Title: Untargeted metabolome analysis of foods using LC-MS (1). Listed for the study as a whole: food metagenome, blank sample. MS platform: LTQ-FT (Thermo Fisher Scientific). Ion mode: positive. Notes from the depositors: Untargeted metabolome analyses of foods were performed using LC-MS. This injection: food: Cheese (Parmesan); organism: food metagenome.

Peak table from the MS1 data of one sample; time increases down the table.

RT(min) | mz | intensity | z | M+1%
47.80 | 1057.665 | 5.9e5 | - | -
47.80 | 697.378 | 5.2e5 | 2 | 63
47.80 | 1212.764 | 3.8e5 | - | -
47.80 | 546.275 | 3.8e5 | - | -
47.83 | 1054.575 | 1.3e6 | - | -
47.83 | 1155.257 | 1.1e6 | - | -
47.83 | 1054.388 | 1.1e6 | - | -
47.83 | 992.363 | 1.0e6 | - | -
47.83 | 1054.259 | 9.9e5 | 2 | 113
47.83 | 1317.488 | 9.5e5 | - | -
47.83 | 1155.384 | 9.2e5 | - | -
47.83 | 937.618 | 8.4e5 | - | -
47.83 | 1058.573 | 8.1e5 | - | -
47.83 | 1292.477 | 8.0e5 | 3 | 197
47.83 | 1352.885 | 7.9e5 | - | -
47.83 | 1293.370 | 6.2e5 | - | -
47.83 | 895.485 | 5.9e5 | - | -
47.83 | 1405.599 | 5.6e5 | - | -
47.83 | 992.304 | 5.5e5 | - | -
47.83 | 1285.339 | 5.1e5 | - | -
47.83 | 1155.007 | 4.5e5 | - | -
47.83 | 847.242 | 3.8e5 | - | -
47.86 | 855.282 | 1.4e6 | - | -
47.86 | 992.718 | 1.4e6 | - | -
47.86 | 992.482 | 1.2e6 | - | -
47.86 | 1054.700 | 1.1e6 | - | -
47.86 | 668.378 | 1.1e6 | 2 | 89
47.86 | 1320.297 | 1.1e6 | - | -
47.86 | 1124.542 | 9.7e5 | 3 | 108
47.86 | 992.777 | 9.2e5 | - | -
47.86 | 1320.442 | 8.5e5 | - | -
47.86 | 1204.939 | 8.4e5 | 2 | 78
47.86 | 970.191 | 8.1e5 | - | -
47.86 | 1284.057 | 7.7e5 | 3 | 122
47.86 | 1124.927 | 7.7e5 | - | -
47.86 | 1320.724 | 7.1e5 | - | -
47.86 | 1317.713 | 6.5e5 | - | -
47.86 | 1054.887 | 6.5e5 | - | -
47.86 | 1093.717 | 6.3e5 | - | -
47.86 | 937.343 | 6.0e5 | 3 | 93
